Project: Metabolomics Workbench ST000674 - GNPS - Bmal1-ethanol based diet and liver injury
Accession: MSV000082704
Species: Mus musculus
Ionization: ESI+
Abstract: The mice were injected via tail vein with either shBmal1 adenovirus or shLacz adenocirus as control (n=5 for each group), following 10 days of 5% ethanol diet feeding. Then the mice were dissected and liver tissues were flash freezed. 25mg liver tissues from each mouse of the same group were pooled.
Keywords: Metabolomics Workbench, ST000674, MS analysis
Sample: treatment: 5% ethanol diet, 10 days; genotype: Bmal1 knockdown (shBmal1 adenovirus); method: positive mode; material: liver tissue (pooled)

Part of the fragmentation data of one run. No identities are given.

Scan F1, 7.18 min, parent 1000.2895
BEGIN PEAKS
{355.072, 10}
{356.069, 5}
{357.067, 5}
{371.100, 11}
{372.100, 5}
{373.105, 5}
{429.088, 6}
{430.090, 5}
{431.086, 6}
{445.123, 7}
{446.122, 4}
{447.116, 4}
{965.262, 6}
{1000.282, 100}
END PEAKS

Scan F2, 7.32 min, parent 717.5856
BEGIN PEAKS
{101.112, 2}
{184.074, 28}
{264.269, 2}
{356.984, 1}
{379.273, 1}
{417.336, 2}
{418.327, 2}
{558.564, 6}
{575.500, 7}
{576.507, 85}
{576.570, 16}
{622.303, 1}
{699.585, 3}
{717.585, 100}
END PEAKS

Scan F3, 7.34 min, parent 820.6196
BEGIN PEAKS
{184.074, 17}
{679.564, 15}
{762.592, 1}
{812.610, 2}
{820.616, 100}
END PEAKS

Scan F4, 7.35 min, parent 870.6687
BEGIN PEAKS
{184.074, 11}
{812.614, 100}
{870.664, 20}
END PEAKS

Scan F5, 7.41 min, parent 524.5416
BEGIN PEAKS
{104.106, 1}
{156.088, 1}
{184.075, 3}
{185.147, 2}
{239.234, 1}
{256.263, 8}
{267.213, 2}
{268.216, 5}
{268.298, 42}
{286.298, 2}
{286.314, 6}
{506.528, 32}
{507.532, 2}
{524.540, 100}
END PEAKS

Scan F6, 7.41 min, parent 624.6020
BEGIN PEAKS
{264.269, 20}
{313.276, 5}
{324.260, 5}
{325.271, 16}
{326.275, 22}
{327.278, 15}
{337.275, 14}
{338.274, 17}
{339.283, 18}
{353.271, 11}
{381.299, 5}
{589.510, 100}
{589.544, 9}
{607.524, 23}
END PEAKS

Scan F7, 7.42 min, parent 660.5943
BEGIN PEAKS
{271.242, 6}
{289.253, 13}
{311.254, 5}
{313.274, 14}
{314.277, 25}
{315.279, 13}
{335.258, 5}
{337.274, 100}
{339.289, 16}
{361.273, 11}
{363.289, 81}
{365.305, 6}
{625.517, 90}
{643.526, 92}
END PEAKS

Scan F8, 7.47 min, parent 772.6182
BEGIN PEAKS
{184.072, 11}
{293.282, 1}
{631.564, 100}
END PEAKS

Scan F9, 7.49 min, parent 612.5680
BEGIN PEAKS
{311.258, 17}
{312.262, 30}
{313.266, 22}
{314.278, 5}
{315.280, 3}
{337.274, 2}
{338.277, 4}
{339.288, 20}
{340.293, 35}
{341.296, 27}
{575.502, 3}
{576.506, 3}
{577.509, 100}
{595.520, 12}
END PEAKS

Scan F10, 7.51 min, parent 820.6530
BEGIN PEAKS
{184.072, 12}
{369.337, 1}
{577.517, 4}
{679.563, 100}
{762.596, 17}
END PEAKS

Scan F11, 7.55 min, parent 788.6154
BEGIN PEAKS
{86.098, 1}
{124.999, 3}
{166.062, 1}
{184.071, 27}
{184.855, 1}
{184.960, 2}
{185.068, 1}
{185.166, 1}
{504.342, 1}
{506.359, 1}
{524.368, 2}
{605.548, 1}
{786.091, 4}
{788.609, 100}
END PEAKS

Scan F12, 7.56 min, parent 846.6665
BEGIN PEAKS
{184.072, 13}
{603.530, 1}
{705.576, 1}
{788.613, 100}
{846.662, 21}
END PEAKS

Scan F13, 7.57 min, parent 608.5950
BEGIN PEAKS
{311.257, 44}
{313.270, 45}
{335.256, 16}
{337.274, 38}
{339.286, 41}
{496.269, 15}
{552.335, 60}
{573.464, 31}
{573.488, 100}
{573.535, 11}
{575.502, 26}
{590.554, 22}
{591.487, 23}
{591.524, 29}
END PEAKS

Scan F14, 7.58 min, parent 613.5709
BEGIN PEAKS
{313.270, 10}
{314.275, 21}
{315.279, 21}
{316.281, 10}
{337.272, 5}
{338.275, 13}
{339.279, 22}
{340.284, 15}
{341.294, 4}
{342.297, 2}
{576.506, 6}
{577.508, 4}
{578.511, 100}
{596.522, 6}
END PEAKS

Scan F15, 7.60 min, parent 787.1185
BEGIN PEAKS
{125.000, 2}
{184.073, 100}
{185.075, 7}
END PEAKS

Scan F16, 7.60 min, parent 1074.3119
BEGIN PEAKS
{281.048, 4}
{341.016, 4}
{355.069, 13}
{356.067, 5}
{357.069, 5}
{371.102, 9}
{373.095, 5}
{429.087, 6}
{431.085, 4}
{445.121, 6}
{446.117, 4}
{447.116, 3}
{1039.259, 11}
{1074.302, 100}
END PEAKS

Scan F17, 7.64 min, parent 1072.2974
BEGIN PEAKS
{266.996, 3}
{281.049, 6}
{341.017, 6}
{355.069, 22}
{371.100, 16}
{429.088, 12}
{445.120, 11}
{503.106, 5}
{519.146, 3}
{577.128, 4}
{814.635, 2}
{1021.228, 2}
{1037.275, 11}
{1072.305, 100}
END PEAKS

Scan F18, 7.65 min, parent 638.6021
BEGIN PEAKS
{263.237, 2}
{264.240, 3}
{265.248, 3}
{266.255, 2}
{337.274, 27}
{338.277, 46}
{339.284, 51}
{340.292, 49}
{341.296, 37}
{529.488, 2}
{601.518, 4}
{602.521, 5}
{603.523, 100}
{621.534, 28}
END PEAKS

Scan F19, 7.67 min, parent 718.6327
BEGIN PEAKS
{100.113, 14}
{184.073, 12}
{319.195, 9}
{320.198, 7}
{321.212, 4}
{375.220, 2}
{376.234, 2}
{575.504, 2}
{577.285, 2}
{577.516, 100}
{603.534, 5}
{611.257, 1}
{658.480, 19}
{718.628, 46}
END PEAKS

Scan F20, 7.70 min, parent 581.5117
BEGIN PEAKS
{239.257, 2}
{250.252, 14}
{251.257, 12}
{264.270, 22}
{265.274, 18}
{269.268, 2}
{282.280, 4}
{299.260, 5}
{325.277, 3}
{339.286, 4}
{533.542, 7}
{545.551, 10}
{563.502, 19}
{563.560, 100}
END PEAKS

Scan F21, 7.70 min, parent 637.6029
BEGIN PEAKS
{263.237, 3}
{264.241, 2}
{313.274, 7}
{314.278, 6}
{337.273, 31}
{338.277, 34}
{339.289, 35}
{340.293, 37}
{363.290, 5}
{364.294, 7}
{528.486, 2}
{601.519, 3}
{602.520, 100}
{620.531, 23}
END PEAKS

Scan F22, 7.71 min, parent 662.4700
BEGIN PEAKS
{263.237, 3}
{289.254, 3}
{291.269, 3}
{313.274, 5}
{314.277, 7}
{315.280, 4}
{335.259, 3}
{337.275, 72}
{339.289, 16}
{363.289, 10}
{365.306, 73}
{367.321, 4}
{627.534, 100}
{645.544, 99}
END PEAKS

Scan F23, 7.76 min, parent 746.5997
BEGIN PEAKS
{184.073, 18}
{447.308, 1}
{449.325, 1}
{587.593, 1}
{601.519, 4}
{605.550, 46}
{627.541, 1}
{728.611, 1}
{729.563, 1}
{746.597, 100}
END PEAKS

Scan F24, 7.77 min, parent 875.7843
BEGIN PEAKS
{184.072, 11}
{575.501, 3}
{576.508, 6}
{577.513, 2}
{578.523, 3}
{601.525, 1}
{602.522, 3}
{604.535, 3}
{788.614, 100}
{817.642, 5}
{875.785, 21}
END PEAKS

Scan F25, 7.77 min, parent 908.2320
BEGIN PEAKS
{223.064, 2}
{266.997, 3}
{281.052, 7}
{297.083, 2}
{341.019, 9}
{355.069, 20}
{371.101, 21}
{429.088, 12}
{445.119, 15}
{447.097, 1}
{503.105, 2}
{503.119, 1}
{519.138, 3}
{908.229, 100}
END PEAKS

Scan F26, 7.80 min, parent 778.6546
BEGIN PEAKS
{184.073, 32}
{461.332, 15}
{478.326, 14}
{479.332, 16}
{479.373, 42}
{481.386, 27}
{505.351, 33}
{575.502, 18}
{577.522, 80}
{601.516, 34}
{603.527, 45}
{637.552, 14}
{743.617, 100}
{761.613, 15}
END PEAKS

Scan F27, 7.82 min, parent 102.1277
BEGIN PEAKS
{57.071, 1}
{58.068, 15}
{60.048, 65}
{60.085, 15}
{72.083, 3}
{74.099, 12}
{84.084, 1}
{102.129, 100}
END PEAKS

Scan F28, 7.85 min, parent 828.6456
BEGIN PEAKS
{184.074, 8}
{197.083, 6}
{645.494, 2}
{665.588, 1}
{687.567, 2}
{687.626, 2}
{711.547, 1}
{769.484, 3}
{785.540, 6}
{785.572, 1}
{793.615, 11}
{811.627, 4}
{825.891, 1}
{828.638, 100}
END PEAKS

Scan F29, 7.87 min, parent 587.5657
BEGIN PEAKS
{239.236, 1}
{313.274, 38}
{314.278, 42}
{551.505, 2}
{552.506, 100}
{570.516, 6}
END PEAKS

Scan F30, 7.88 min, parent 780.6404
BEGIN PEAKS
{133.102, 1}
{184.073, 4}
{203.180, 5}
{269.227, 4}
{322.347, 5}
{330.279, 2}
{335.332, 6}
{361.274, 100}
{389.304, 2}
{420.324, 78}
{484.281, 11}
{494.358, 3}
{639.570, 42}
{762.578, 5}
END PEAKS

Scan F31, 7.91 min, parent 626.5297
BEGIN PEAKS
{327.254, 16}
{327.287, 20}
{328.291, 20}
{339.283, 14}
{340.291, 14}
{353.269, 47}
{355.285, 32}
{381.302, 29}
{383.309, 11}
{521.456, 14}
{549.484, 27}
{591.521, 100}
{608.594, 39}
{609.522, 11}
END PEAKS

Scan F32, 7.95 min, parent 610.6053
BEGIN PEAKS
{95.088, 2}
{135.119, 3}
{137.128, 2}
{263.236, 3}
{311.260, 11}
{313.275, 43}
{331.287, 2}
{337.271, 42}
{339.287, 20}
{355.072, 1}
{543.515, 2}
{575.501, 100}
{577.513, 5}
{593.513, 11}
END PEAKS

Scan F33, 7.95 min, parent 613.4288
BEGIN PEAKS
{239.237, 1}
{265.252, 2}
{266.256, 1}
{313.274, 46}
{314.277, 42}
{339.289, 40}
{340.293, 47}
{576.675, 1}
{577.519, 6}
{578.520, 100}
{596.532, 10}
END PEAKS

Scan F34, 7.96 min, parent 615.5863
BEGIN PEAKS
{313.274, 5}
{314.277, 12}
{315.280, 16}
{316.282, 9}
{339.290, 5}
{340.293, 12}
{341.296, 18}
{342.298, 10}
{578.522, 7}
{579.525, 4}
{580.528, 100}
{598.539, 6}
END PEAKS

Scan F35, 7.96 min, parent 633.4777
BEGIN PEAKS
{265.257, 1}
{267.264, 2}
{615.527, 3}
{615.585, 18}
{616.179, 3}
{633.486, 100}
END PEAKS

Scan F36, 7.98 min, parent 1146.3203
BEGIN PEAKS
{221.084, 2}
{266.999, 2}
{281.051, 5}
{297.080, 1}
{341.015, 5}
{355.068, 18}
{371.100, 16}
{429.087, 16}
{445.119, 11}
{503.106, 4}
{519.130, 2}
{889.204, 1}
{1111.280, 13}
{1146.323, 100}
END PEAKS

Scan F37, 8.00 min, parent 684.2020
BEGIN PEAKS
{147.066, 3}
{207.033, 4}
{221.085, 7}
{266.998, 4}
{281.053, 5}
{295.101, 2}
{324.990, 2}
{341.018, 23}
{355.070, 13}
{400.976, 2}
{400.992, 2}
{429.086, 32}
{489.069, 1}
{684.201, 100}
END PEAKS

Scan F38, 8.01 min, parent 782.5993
BEGIN PEAKS
{184.073, 100}
{363.288, 5}
{391.320, 14}
{392.296, 6}
{420.325, 3}
{465.322, 3}
{599.496, 4}
{603.532, 13}
{641.585, 100}
{723.492, 3}
END PEAKS

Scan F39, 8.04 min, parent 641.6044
BEGIN PEAKS
{266.254, 1}
{338.277, 1}
{339.288, 16}
{340.293, 37}
{341.296, 43}
{342.299, 23}
{343.312, 2}
{344.313, 1}
{604.538, 6}
{605.542, 4}
{606.542, 100}
{624.554, 10}
END PEAKS

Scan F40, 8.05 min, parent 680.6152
BEGIN PEAKS
{59.064, 47}
{339.287, 22}
{379.286, 24}
{380.287, 47}
{381.294, 50}
{382.302, 35}
{383.304, 36}
{439.211, 13}
{495.259, 26}
{551.326, 12}
{603.526, 68}
{607.389, 28}
{663.449, 100}
{663.536, 24}
END PEAKS

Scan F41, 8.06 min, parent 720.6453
BEGIN PEAKS
{100.113, 29}
{184.072, 25}
{319.196, 6}
{320.198, 7}
{321.212, 21}
{322.215, 15}
{577.513, 3}
{579.534, 42}
{579.570, 8}
{600.482, 3}
{605.530, 3}
{605.558, 4}
{660.494, 47}
{720.645, 100}
END PEAKS

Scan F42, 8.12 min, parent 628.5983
BEGIN PEAKS
{262.252, 17}
{264.269, 14}
{280.263, 3}
{282.284, 2}
{327.289, 5}
{328.295, 9}
{329.296, 6}
{339.290, 5}
{340.296, 11}
{341.299, 8}
{593.541, 50}
{610.588, 8}
{611.550, 4}
{628.598, 100}
END PEAKS

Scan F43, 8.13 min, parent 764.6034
BEGIN PEAKS
{184.074, 3}
{417.337, 1}
{463.307, 4}
{465.328, 30}
{467.359, 6}
{491.373, 10}
{493.386, 1}
{575.501, 4}
{577.520, 4}
{579.527, 2}
{603.535, 33}
{623.502, 33}
{747.597, 4}
{764.612, 100}
END PEAKS

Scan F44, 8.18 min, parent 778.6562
BEGIN PEAKS
{339.292, 3}
{473.330, 4}
{477.319, 13}
{479.336, 100}
{481.354, 12}
{505.384, 9}
{507.403, 4}
{575.498, 4}
{577.514, 5}
{603.532, 79}
{605.545, 3}
{637.525, 3}
{743.621, 16}
{761.622, 16}
END PEAKS

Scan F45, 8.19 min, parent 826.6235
BEGIN PEAKS
{184.073, 66}
{185.077, 10}
{197.082, 4}
{467.336, 4}
{527.373, 23}
{529.389, 17}
{553.387, 6}
{575.497, 9}
{601.518, 30}
{643.601, 4}
{685.611, 100}
{767.604, 8}
{791.615, 6}
{809.619, 69}
END PEAKS

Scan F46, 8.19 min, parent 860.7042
BEGIN PEAKS
{184.074, 36}
{185.078, 4}
{223.132, 4}
{543.400, 5}
{561.412, 57}
{577.521, 9}
{587.432, 13}
{603.529, 18}
{680.653, 7}
{698.659, 9}
{801.681, 6}
{802.685, 100}
{825.656, 8}
{843.672, 10}
END PEAKS

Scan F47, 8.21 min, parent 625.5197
BEGIN PEAKS
{59.063, 16}
{184.071, 6}
{265.270, 6}
{295.100, 6}
{312.264, 10}
{312.278, 4}
{313.275, 10}
{326.276, 6}
{567.456, 5}
{590.530, 29}
{607.563, 28}
{607.585, 8}
{607.626, 20}
{625.523, 100}
END PEAKS

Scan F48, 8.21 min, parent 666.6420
BEGIN PEAKS
{339.288, 10}
{340.293, 14}
{341.301, 22}
{342.308, 25}
{343.312, 17}
{363.290, 10}
{364.293, 20}
{365.296, 18}
{367.284, 21}
{395.315, 32}
{575.502, 26}
{631.556, 100}
{648.627, 32}
{649.566, 40}
END PEAKS

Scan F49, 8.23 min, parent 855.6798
BEGIN PEAKS
{184.071, 3}
{495.366, 1}
{496.382, 1}
{577.524, 1}
{578.517, 1}
{672.626, 5}
{714.573, 1}
{796.516, 2}
{796.622, 11}
{812.558, 2}
{824.611, 1}
{837.648, 1}
{838.654, 2}
{855.679, 100}
END PEAKS

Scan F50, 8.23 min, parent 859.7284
BEGIN PEAKS
{184.073, 21}
{385.275, 9}
{386.279, 8}
{465.347, 1}
{474.371, 6}
{475.375, 5}
{509.286, 1}
{718.622, 5}
{801.683, 100}
{859.720, 25}
END PEAKS

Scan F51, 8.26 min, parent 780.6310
BEGIN PEAKS
{184.073, 19}
{361.273, 9}
{420.321, 8}
{481.350, 63}
{507.367, 100}
{547.475, 7}
{575.510, 8}
{577.520, 80}
{597.485, 27}
{605.547, 7}
{721.477, 30}
{737.554, 9}
{745.632, 19}
{763.630, 7}
END PEAKS

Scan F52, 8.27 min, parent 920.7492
BEGIN PEAKS
{184.073, 1}
{491.371, 1}
{575.503, 7}
{577.516, 13}
{603.459, 3}
{623.484, 2}
{629.473, 6}
{647.487, 3}
{838.631, 2}
{867.694, 3}
{867.725, 1}
{885.719, 13}
{903.726, 4}
{920.746, 100}
END PEAKS

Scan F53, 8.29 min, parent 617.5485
BEGIN PEAKS
{251.253, 2}
{262.252, 6}
{263.258, 7}
{264.264, 2}
{265.283, 1}
{313.276, 2}
{315.282, 2}
{342.309, 1}
{343.317, 1}
{558.160, 3}
{582.543, 7}
{599.583, 1}
{599.605, 2}
{617.547, 100}
END PEAKS

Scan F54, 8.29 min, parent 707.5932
BEGIN PEAKS
{59.063, 100}
{184.073, 32}
{369.340, 10}
{370.343, 14}
{370.360, 19}
{409.311, 41}
{425.332, 31}
{566.551, 24}
{616.594, 25}
{630.532, 60}
{630.592, 19}
{647.493, 19}
{690.551, 40}
END PEAKS

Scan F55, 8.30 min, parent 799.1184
BEGIN PEAKS
{149.032, 8}
{184.073, 100}
{264.271, 14}
{292.297, 17}
{618.629, 8}
{619.614, 25}
{651.538, 9}
{658.640, 17}
{760.573, 9}
{762.597, 14}
{777.604, 28}
{780.643, 28}
{782.576, 14}
{796.650, 19}
END PEAKS

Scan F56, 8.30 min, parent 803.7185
BEGIN PEAKS
{125.000, 3}
{184.073, 100}
{185.076, 41}
{186.078, 15}
{785.679, 9}
{786.633, 2}
{801.122, 3}
END PEAKS

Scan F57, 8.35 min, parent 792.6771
BEGIN PEAKS
{184.073, 18}
{185.076, 5}
{493.388, 59}
{495.403, 6}
{518.393, 3}
{519.402, 13}
{521.423, 5}
{575.505, 7}
{577.518, 3}
{603.534, 21}
{651.533, 100}
{734.575, 5}
{757.625, 3}
{775.637, 10}
END PEAKS

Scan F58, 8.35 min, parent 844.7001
BEGIN PEAKS
{184.073, 45}
{185.076, 8}
{243.078, 6}
{351.135, 5}
{407.198, 5}
{545.401, 6}
{645.464, 4}
{659.596, 4}
{664.656, 23}
{682.669, 59}
{784.607, 9}
{786.598, 100}
{809.643, 4}
{827.661, 31}
END PEAKS

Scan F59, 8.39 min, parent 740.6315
BEGIN PEAKS
{311.238, 11}
{385.272, 14}
{395.352, 100}
{439.306, 30}
{439.336, 9}
{467.337, 33}
{467.373, 39}
{551.503, 13}
{577.511, 13}
{579.533, 63}
{599.504, 89}
{607.559, 28}
{705.583, 19}
{723.588, 34}
END PEAKS

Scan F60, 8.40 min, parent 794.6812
BEGIN PEAKS
{184.074, 32}
{264.270, 15}
{493.387, 18}
{494.392, 48}
{495.382, 100}
{503.405, 25}
{521.381, 68}
{577.517, 70}
{603.537, 15}
{604.539, 17}
{605.542, 26}
{614.625, 7}
{653.546, 62}
{759.657, 26}
END PEAKS
